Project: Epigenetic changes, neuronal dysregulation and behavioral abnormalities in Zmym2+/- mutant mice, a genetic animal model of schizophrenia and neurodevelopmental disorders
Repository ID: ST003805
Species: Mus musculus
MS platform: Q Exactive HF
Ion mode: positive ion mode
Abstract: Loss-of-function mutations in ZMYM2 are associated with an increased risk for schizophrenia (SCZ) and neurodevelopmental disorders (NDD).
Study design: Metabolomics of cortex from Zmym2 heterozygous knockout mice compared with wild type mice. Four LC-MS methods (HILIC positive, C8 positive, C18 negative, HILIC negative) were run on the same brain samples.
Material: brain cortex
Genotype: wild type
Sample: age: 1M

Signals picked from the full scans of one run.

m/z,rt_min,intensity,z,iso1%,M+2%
125.091,1.05,3.6e5,-,-,-
123.092,1.06,3.7e5,-,-,-
100.076,1.07,2.0e6,-,-,-
196.170,1.07,8.7e5,-,-,-
198.186,1.08,1.4e6,-,-,-
114.067,1.10,5.1e5,-,-,-
760.629,1.10,4.8e5,1,44,-
313.274,1.10,4.1e5,1,19,-
774.609,1.10,3.2e5,1,48,14
339.289,1.10,3.0e5,-,-,-
198.186,1.12,1.5e6,-,-,-
196.170,1.13,9.1e5,-,-,-
102.128,1.13,5.6e5,-,-,-
100.076,1.14,2.0e6,-,-,-
123.092,1.14,3.9e5,-,-,-
145.170,1.15,8.2e5,-,-,-
195.088,1.15,3.0e5,-,-,-
166.098,1.15,5.1e5,-,-,-
114.067,1.16,5.1e5,-,-,-
357.278,1.16,5.0e5,1,17,-
198.186,1.16,1.5e6,-,-,-
196.170,1.16,8.8e5,-,-,-
102.128,1.18,4.9e5,-,-,-
158.027,1.18,2.8e5,-,-,-
196.170,1.19,8.9e5,-,-,-
166.098,1.19,5.5e5,-,-,-
123.092,1.20,4.0e5,1,7,-
196.170,1.21,8.8e5,-,-,-
125.091,1.21,3.2e5,-,-,-
114.067,1.21,4.9e5,-,-,-
100.076,1.24,2.0e6,-,-,-
74.097,1.27,3.3e6,-,-,-
198.186,1.27,1.6e6,-,-,-
123.092,1.27,4.5e5,-,-,-
196.170,1.28,9.5e5,-,-,-
74.097,1.28,3.4e6,-,-,-
100.076,1.28,2.2e6,-,-,-
158.027,1.30,2.8e5,-,-,-
114.067,1.31,5.6e5,-,-,-
195.088,1.33,3.8e5,-,-,-
74.097,1.35,2.2e6,-,-,-
100.076,1.37,2.4e6,-,-,-
74.097,1.37,2.2e6,-,-,-
198.186,1.37,1.8e6,-,-,-
166.098,1.40,8.1e5,-,-,-
125.071,1.44,7.9e5,-,-,-
195.088,1.44,4.2e5,-,-,-
198.186,1.47,1.9e6,-,-,-
196.170,1.47,1.1e6,-,-,-
166.098,1.47,8.1e5,-,-,-
123.092,1.47,5.3e5,-,-,-
74.097,1.48,1.3e6,-,-,-
158.027,1.50,2.9e5,-,-,-
145.170,1.51,3.4e5,-,-,-
197.081,1.52,3.6e5,-,-,-
125.091,1.53,4.2e5,-,-,-
100.076,1.53,2.1e6,-,-,-
197.081,1.54,2.3e6,-,-,-
795.628,1.56,1.4e6,1,57,17
109.101,1.56,3.1e5,1,8,-
399.253,1.56,2.7e5,1,26,-
197.081,1.58,3.0e6,-,-,-
758.221,1.58,2.6e5,1,70,56
684.202,1.58,5.8e5,1,58,40
610.184,1.60,1.1e6,1,49,32
536.166,1.60,1.3e6,1,38,26
658.541,1.60,1.1e6,1,46,-
686.572,1.60,5.4e5,1,45,5
341.305,1.60,4.9e5,1,23,-
680.480,1.61,3.1e6,1,46,11
660.557,1.61,7.0e5,1,48,-
197.081,1.61,2.2e6,-,-,-
708.511,1.61,1.2e6,1,48,12
634.541,1.61,9.3e5,1,40,6
615.368,1.61,3.1e5,1,44,-
690.603,1.61,2.8e5,1,48,-
196.170,1.63,9.5e5,-,-,-
682.363,1.64,5.9e5,1,37,8
637.305,1.65,1.0e6,-,-,-
654.332,1.66,2.8e6,1,35,8
638.309,1.66,3.6e5,1,19,-
198.186,1.67,1.7e6,-,-,-
100.076,1.67,1.8e6,-,-,-
196.170,1.67,1.1e6,-,-,-
550.557,1.67,4.3e5,1,43,6
403.233,1.68,4.0e5,1,24,-
429.373,1.68,1.2e6,-,-,-
430.381,1.68,8.0e5,1,33,6
166.098,1.68,5.1e5,-,-,-
100.076,1.69,1.9e6,-,-,-
284.295,1.69,4.7e5,1,21,-
361.222,1.70,5.4e5,1,20,-
256.264,1.71,4.6e5,1,16,-
149.024,1.71,4.3e5,1,9,-
279.159,1.71,4.1e5,1,17,-
114.067,1.72,7.1e5,-,-,-
163.076,1.72,4.3e5,1,9,-
531.409,1.73,5.9e5,1,34,7
612.556,1.74,3.9e5,1,36,-
313.274,1.74,6.0e5,1,19,-
133.101,1.74,3.8e5,-,-,-
81.070,1.74,2.8e5,-,-,-
243.211,1.75,8.7e5,-,-,-
341.305,1.75,7.7e5,1,20,-
339.289,1.75,6.4e5,1,24,-
395.367,1.75,4.5e5,1,30,-
105.070,1.75,3.5e5,-,-,-
161.133,1.76,1.6e6,1,15,-
175.148,1.76,9.3e5,-,-,-
149.133,1.76,5.0e5,-,-,-
217.195,1.77,5.0e5,-,-,-
381.352,1.77,3.3e5,-,-,-
135.117,1.77,1.6e6,1,9,-
121.102,1.77,1.1e6,-,-,-
91.054,1.77,1.1e6,1,10,-
95.086,1.77,9.1e5,-,-,-
203.180,1.77,7.8e5,1,19,-
109.101,1.77,7.2e5,1,11,-
149.096,1.77,5.1e5,-,-,-
383.367,1.77,5.0e5,1,27,-
119.086,1.77,3.7e5,1,11,-
93.070,1.77,2.9e5,-,-,-
92.336,1.77,2.7e6,-,-,-
243.211,1.77,1.8e6,-,-,-
105.070,1.77,7.5e5,1,12,-
118.065,1.77,6.4e5,-,-,-
259.242,1.77,5.8e5,1,18,-
229.195,1.77,5.1e5,1,19,-
624.502,1.77,4.8e5,1,48,-
247.242,1.77,3.5e5,-,-,-
287.273,1.77,3.5e5,-,-,-
271.242,1.78,3.1e5,1,21,-
123.117,1.79,4.3e5,-,-,-
193.195,1.79,3.3e5,-,-,-
92.337,1.79,2.4e6,-,-,-
337.201,1.79,1.8e6,1,18,-
147.117,1.79,1.3e6,1,12,-
372.361,1.79,1.3e6,1,8,-
81.070,1.79,1.2e6,1,6,-
257.226,1.79,9.7e5,-,-,-
219.211,1.79,9.3e5,-,-,-
370.341,1.79,8.5e5,-,-,-
189.164,1.79,8.2e5,1,14,-
92.587,1.79,7.5e5,-,-,-
149.096,1.79,6.8e5,1,14,-
92.588,1.79,6.2e5,-,-,-
171.102,1.79,5.8e5,-,-,-
233.227,1.79,5.4e5,1,24,-
285.258,1.79,5.1e5,1,18,-
163.148,1.79,4.4e5,-,-,-
313.289,1.79,4.3e5,-,-,-
245.226,1.79,4.1e5,-,-,-
244.214,1.79,3.9e5,-,-,-
273.258,1.79,3.8e5,1,28,-
179.180,1.79,3.5e5,-,-,-
645.545,1.79,3.2e5,-,-,-
165.164,1.79,3.1e5,-,-,-
410.378,1.79,2.9e5,-,-,-
111.117,1.79,2.8e5,-,-,-
523.246,1.79,2.8e5,-,-,-
133.101,1.80,1.6e6,1,11,-
100.076,1.80,1.6e6,-,-,-
189.112,1.80,1.3e6,-,-,-
109.101,1.80,7.3e5,-,-,-
205.195,1.80,6.0e5,1,16,-
107.086,1.80,3.9e5,-,-,-
93.070,1.80,3.4e5,-,-,-
411.326,1.80,3.3e5,1,22,-
215.180,1.80,2.7e5,-,-,-
507.272,1.80,6.9e5,1,39,-
277.128,1.80,4.4e5,1,21,-
123.117,1.80,3.9e5,-,-,-
365.320,1.80,3.7e5,-,-,-
114.067,1.81,5.9e5,1,8,-
381.315,1.82,2.5e6,1,30,4
383.331,1.82,2.1e6,1,30,20
182.962,1.82,2.9e5,-,-,-
100.076,1.83,1.7e6,-,-,-
223.989,1.83,1.2e6,-,-,-
369.340,1.83,8.0e5,-,-,-
250.988,1.83,5.0e5,-,-,-
149.096,1.83,3.1e5,-,-,-
648.629,1.84,2.8e6,1,44,11
646.614,1.84,1.6e6,1,44,-
620.598,1.84,9.1e5,1,50,6
630.619,1.84,5.6e5,1,53,14
283.242,1.84,5.1e5,1,19,-
255.211,1.84,5.0e5,1,25,-
401.342,1.84,4.9e5,1,25,-
628.603,1.84,3.6e5,1,46,-
98.984,1.84,2.9e5,-,-,-
634.613,1.84,2.6e5,1,48,-
267.172,1.85,1.3e6,1,14,-
592.567,1.86,2.8e6,1,44,5
594.584,1.86,4.3e5,1,51,13
574.556,1.86,7.3e5,1,46,7
141.132,1.88,8.0e5,-,-,-
141.133,1.88,6.7e5,-,-,-
141.383,1.88,3.3e5,-,-,-
136.629,1.88,2.8e5,-,-,-
538.520,1.89,2.1e6,-,-,-
562.519,1.89,2.8e5,1,47,-
521.513,1.89,2.8e5,-,-,-
114.067,1.89,4.4e5,-,-,-
228.196,1.90,1.4e6,-,-,-
196.170,1.90,9.3e5,-,-,-
100.076,1.90,2.0e6,-,-,-
536.505,1.90,1.3e6,1,36,-
539.524,1.90,8.4e5,1,20,-
520.510,1.90,8.0e5,-,-,-
586.517,1.90,6.6e5,1,37,-
518.494,1.90,5.0e5,1,35,-
399.251,1.91,1.1e6,1,23,-
366.373,1.91,7.8e5,1,28,-
133.101,1.91,3.5e5,-,-,-
340.357,1.92,5.3e5,1,28,-
339.340,1.92,3.6e5,-,-,-
109.101,1.92,3.6e5,-,-,-
95.086,1.93,1.1e6,1,8,7
84.584,1.93,6.5e5,-,-,-
84.585,1.93,5.3e5,-,-,-
321.315,1.93,3.6e5,1,20,-
173.133,1.93,3.0e6,1,14,-
431.384,1.93,1.6e6,1,30,-
163.148,1.93,1.5e6,1,13,-
193.159,1.93,1.3e6,1,14,-
227.164,1.93,9.4e5,1,17,-
170.154,1.93,9.3e5,-,-,-
387.193,1.93,8.8e5,1,20,-
723.661,1.93,7.1e5,1,53,11
408.308,1.93,7.0e5,1,23,-
175.148,1.93,6.9e5,1,14,-
81.070,1.93,6.4e5,1,8,-
256.227,1.93,6.4e5,1,16,-
285.217,1.93,5.9e5,1,16,-
272.222,1.93,5.4e5,1,23,-
114.092,1.93,5.2e5,-,-,-
91.054,1.93,4.9e5,-,-,-
107.086,1.93,4.4e5,-,-,-
771.645,1.93,4.2e5,1,63,22
242.175,1.93,4.1e5,1,12,-
133.101,1.93,3.9e5,-,-,-
131.086,1.93,3.3e5,-,-,-
93.070,1.93,3.1e5,-,-,-
224.165,1.93,3.0e5,-,-,-
210.185,1.93,3.0e5,-,-,-
227.188,1.93,2.9e5,-,-,-
240.196,1.93,2.8e5,-,-,-
209.178,1.94,2.4e6,1,16,-
254.212,1.94,1.4e6,1,15,-
211.169,1.94,1.1e6,1,15,-
181.159,1.94,1.0e6,1,16,-
192.151,1.94,8.6e5,-,-,-
128.107,1.94,4.7e5,-,-,-
368.316,1.94,4.7e5,1,33,-
149.133,1.94,4.1e5,-,-,-
199.193,1.94,3.9e5,1,14,-
121.102,1.94,3.6e5,-,-,-
267.207,1.94,3.4e5,-,-,-
237.185,1.94,3.3e5,-,-,-
123.117,1.94,3.0e5,-,-,-
147.117,1.94,2.9e5,-,-,-
97.065,1.95,2.7e5,-,-,-
173.133,1.95,2.5e6,-,-,-
334.310,1.96,3.4e5,1,25,-
310.310,1.96,1.6e6,1,24,-
196.170,1.96,1.1e6,-,-,-
335.222,1.96,1.5e6,1,26,-
317.211,1.96,7.8e5,1,21,-
352.248,1.96,4.5e5,1,29,-
478.198,1.96,4.2e5,1,37,-
299.200,1.96,2.7e5,1,21,-
242.212,1.97,3.7e5,1,15,-
269.128,1.97,3.0e5,1,28,-
200.165,1.98,1.3e6,1,11,-
198.149,1.98,1.0e6,1,14,-
192.139,1.98,6.2e5,-,-,-
216.160,1.98,5.0e5,1,18,-
354.337,1.98,2.4e6,-,-,-
282.279,1.98,8.7e5,1,21,-
280.264,1.99,7.1e5,1,21,-
355.340,1.99,5.4e5,1,14,-
565.567,2.00,1.8e6,1,36,7
583.256,2.00,7.5e5,1,35,7
350.326,2.00,6.8e5,1,15,-
788.662,2.00,5.5e5,1,49,12
758.614,2.00,5.3e5,1,54,-
786.645,2.00,3.7e5,1,49,-
581.551,2.00,1.1e6,1,34,-
563.540,2.00,4.0e5,-,-,-
256.264,2.00,3.1e5,1,17,-
582.594,2.00,3.0e5,-,-,-
336.311,2.01,9.4e5,1,21,-
249.206,2.01,7.4e5,1,13,-
367.321,2.01,5.2e5,1,24,-
319.284,2.01,5.0e5,1,20,-
170.118,2.01,1.8e6,1,11,-
188.128,2.01,9.7e5,1,8,-
158.154,2.01,5.8e5,1,10,-
172.133,2.02,2.8e6,1,9,-
732.599,2.02,7.5e5,1,48,-
153.091,2.02,5.5e5,-,-,-
155.107,2.02,5.5e5,-,-,-
734.615,2.02,5.4e5,1,39,-
142.123,2.02,2.7e5,-,-,-
339.289,2.02,3.5e6,1,23,2
311.258,2.02,1.2e6,1,21,-
341.305,2.02,9.8e5,1,24,-
577.519,2.02,8.7e5,1,44,-
772.593,2.02,6.3e5,1,53,-
366.300,2.02,3.6e5,1,25,-
595.530,2.02,3.2e5,1,39,-
336.326,2.03,3.1e6,1,25,3
748.593,2.03,2.0e6,1,46,10
746.578,2.03,1.6e6,1,45,-
285.242,2.03,1.4e6,1,16,-
372.290,2.03,6.2e5,1,24,-
109.101,2.03,5.7e5,-,-,-
370.332,2.03,4.6e5,1,23,-
551.504,2.03,4.3e5,1,33,-
315.134,2.03,3.5e5,-,-,-
233.175,2.03,3.3e5,-,-,-
266.212,2.03,2.8e5,-,-,-
278.248,2.03,2.8e5,-,-,-
256.227,2.03,9.0e5,1,19,-
483.416,2.03,7.1e5,1,25,-
324.290,2.03,6.5e5,1,22,-
348.290,2.03,5.1e5,1,27,-
298.274,2.03,4.7e5,-,-,-
350.305,2.03,4.5e5,1,27,-
453.369,2.03,3.2e5,1,40,-
214.180,2.04,3.2e6,1,12,-
232.191,2.04,2.2e6,1,13,-
326.305,2.04,1.8e6,1,22,-
300.290,2.04,1.2e6,1,21,-
211.170,2.04,1.1e6,1,14,13
288.253,2.04,1.1e6,1,16,-
193.159,2.04,9.6e5,1,15,-
230.175,2.04,6.3e5,1,17,53
175.148,2.04,6.2e5,-,-,-
240.196,2.04,5.8e5,-,-,-
328.321,2.04,5.8e5,1,22,-
394.353,2.04,5.4e5,1,25,-
272.222,2.04,4.7e5,1,16,-
296.258,2.04,3.6e5,-,-,-
184.170,2.04,3.1e5,-,-,-
294.243,2.04,2.9e5,-,-,-
302.269,2.04,2.7e5,-,-,-
728.604,2.04,1.4e6,1,53,11
212.165,2.04,1.1e6,1,13,-
437.374,2.04,1.1e6,-,-,-
720.562,2.04,9.2e5,1,47,11
792.671,2.04,8.5e5,1,54,14
782.650,2.04,8.5e5,1,48,22
380.337,2.04,8.1e5,1,21,-
438.379,2.04,8.0e5,1,18,-
258.243,2.04,6.2e5,1,15,-
726.588,2.04,4.9e5,1,53,-
798.645,2.04,4.7e5,1,56,-
482.406,2.04,3.9e5,-,-,-
279.093,2.04,3.4e5,-,-,-
780.635,2.04,3.3e5,1,47,-
648.629,2.04,2.9e5,1,56,-
630.619,2.04,2.9e5,1,44,-
744.599,2.04,2.7e5,1,48,-
218.154,2.04,2.6e5,-,-,-
186.149,2.04,2.6e5,-,-,-
424.363,2.04,8.0e5,1,25,-
273.254,2.04,7.1e5,-,-,-
181.026,2.04,4.4e5,-,-,-
468.390,2.04,4.0e5,1,22,-
289.249,2.04,2.6e5,-,-,-
444.057,2.05,4.2e5,-,-,-
216.196,2.05,3.1e5,-,-,-
198.053,2.05,3.1e5,-,-,-
499.057,2.05,3.1e5,-,-,-
183.078,2.05,2.7e5,-,-,-
385.274,2.06,2.8e6,1,27,3
215.093,2.06,1.4e6,-,-,-
145.170,2.06,1.4e6,1,8,-
347.222,2.06,8.9e5,1,22,-
207.159,2.06,7.4e5,1,9,-
242.212,2.06,7.2e5,-,-,-
100.112,2.06,6.8e5,1,8,-
361.274,2.06,5.1e5,1,24,-
195.088,2.06,4.8e5,-,-,-
288.290,2.06,3.0e5,1,22,-
141.001,2.06,3.0e5,-,-,-
369.352,2.06,1.9e6,1,27,5
366.067,2.06,1.3e6,1,13,-
158.027,2.06,6.8e5,-,-,-
140.107,2.06,4.8e5,-,-,-
132.077,2.06,3.4e5,-,-,-
166.098,2.07,1.7e6,-,-,-
216.086,2.07,5.9e5,1,12,-
272.151,2.07,4.9e5,1,18,-
383.093,2.07,4.4e5,1,14,-
210.061,2.08,9.3e5,-,-,-
174.040,2.08,3.5e5,-,-,-
86.060,2.08,2.9e5,-,-,-
